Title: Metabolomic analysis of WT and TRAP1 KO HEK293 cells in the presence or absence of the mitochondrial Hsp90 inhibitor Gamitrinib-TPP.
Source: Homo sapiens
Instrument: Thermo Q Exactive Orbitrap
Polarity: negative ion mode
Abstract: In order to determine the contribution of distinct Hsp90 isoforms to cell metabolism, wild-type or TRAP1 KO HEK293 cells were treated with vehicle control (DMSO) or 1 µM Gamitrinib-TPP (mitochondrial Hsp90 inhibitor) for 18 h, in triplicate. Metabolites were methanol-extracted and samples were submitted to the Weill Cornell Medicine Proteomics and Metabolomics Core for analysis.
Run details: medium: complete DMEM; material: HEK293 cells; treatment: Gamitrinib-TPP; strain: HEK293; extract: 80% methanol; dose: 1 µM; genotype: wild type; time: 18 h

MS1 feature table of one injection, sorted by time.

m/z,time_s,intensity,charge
126.031,8,1.9e5,-
127.999,10,4.3e4,-
232.925,20,2.3e5,-
310.902,20,7.0e4,-
155.010,20,4.5e4,-
234.976,20,2.4e4,-
91.030,21,5.2e4,-
127.999,28,3.3e4,-
147.030,28,3.0e4,-
93.021,30,2.3e4,-
115.007,32,2.8e4,-
150.056,32,2.4e4,-
127.999,33,4.0e4,-
155.010,33,4.0e4,-
141.011,33,2.8e4,-
155.010,44,3.5e4,-
149.061,46,2.9e4,-
141.011,50,3.7e4,-
155.010,50,3.5e4,-
124.004,53,1.0e5,-
141.023,53,3.3e4,-
93.021,53,2.4e4,-
198.976,54,2.3e4,-
149.061,61,3.0e4,-
141.011,62,3.8e4,-
310.902,64,3.1e4,-
127.999,68,3.1e4,-
149.060,73,2.7e4,-
137.011,73,2.6e4,-
160.027,74,2.7e4,-
141.011,78,3.9e4,-
141.012,84,3.8e4,-
141.023,89,3.9e4,-
127.999,89,3.3e4,-
162.042,89,2.8e4,-
130.041,89,2.4e4,-
155.010,94,2.9e4,-
141.012,98,4.2e4,-
141.023,101,4.1e4,-
149.061,101,2.6e4,-
145.015,101,2.5e4,-
91.030,102,9.9e4,-
127.999,102,3.0e4,-
286.917,102,2.9e4,-
171.031,102,2.4e4,-
127.026,102,2.3e4,-
141.012,108,4.3e4,-
310.902,109,3.4e4,-
314.928,109,2.3e4,-
336.965,113,2.4e4,-
136.015,114,1.9e5,-
148.052,114,3.9e4,-
136.027,114,3.7e4,-
144.020,114,3.3e4,-
162.042,114,3.2e4,-
150.056,114,2.4e4,-
91.030,116,9.8e4,-
135.043,116,8.0e4,-
160.936,116,6.0e4,-
120.057,116,3.3e4,-
132.021,116,2.5e4,-
134.036,117,1.7e5,-
118.041,117,6.3e4,-
108.020,117,5.4e4,-
130.041,117,3.3e4,-
747.529,117,3.1e4,-
79.030,117,3.0e4,-
84.028,117,2.7e4,-
106.041,118,2.3e5,-
120.020,118,1.5e5,-
147.031,118,4.2e4,-
155.010,118,3.5e4,-
124.015,118,3.4e4,-
105.010,118,2.8e4,-
400.307,119,6.9e4,-
309.175,119,3.2e4,-
127.999,119,2.6e4,-
656.562,119,2.5e4,-
403.307,121,2.7e5,1
491.359,121,4.3e4,-
842.609,121,3.7e4,-
445.354,121,3.3e4,-
372.276,121,2.9e4,-
748.537,121,2.3e4,-
365.247,122,1.6e5,1
232.925,122,1.2e5,-
375.276,122,9.3e4,-
449.174,122,7.1e4,-
840.594,122,4.6e4,-
313.079,122,4.6e4,-
463.328,122,3.0e4,-
329.047,122,3.0e4,-
311.296,122,2.6e4,-
175.026,122,2.6e4,-
104.026,122,2.6e4,-
128.042,122,2.5e4,-
451.171,122,2.4e4,-
239.140,122,2.3e4,-
145.062,122,2.3e4,-
790.575,123,1.1e5,1
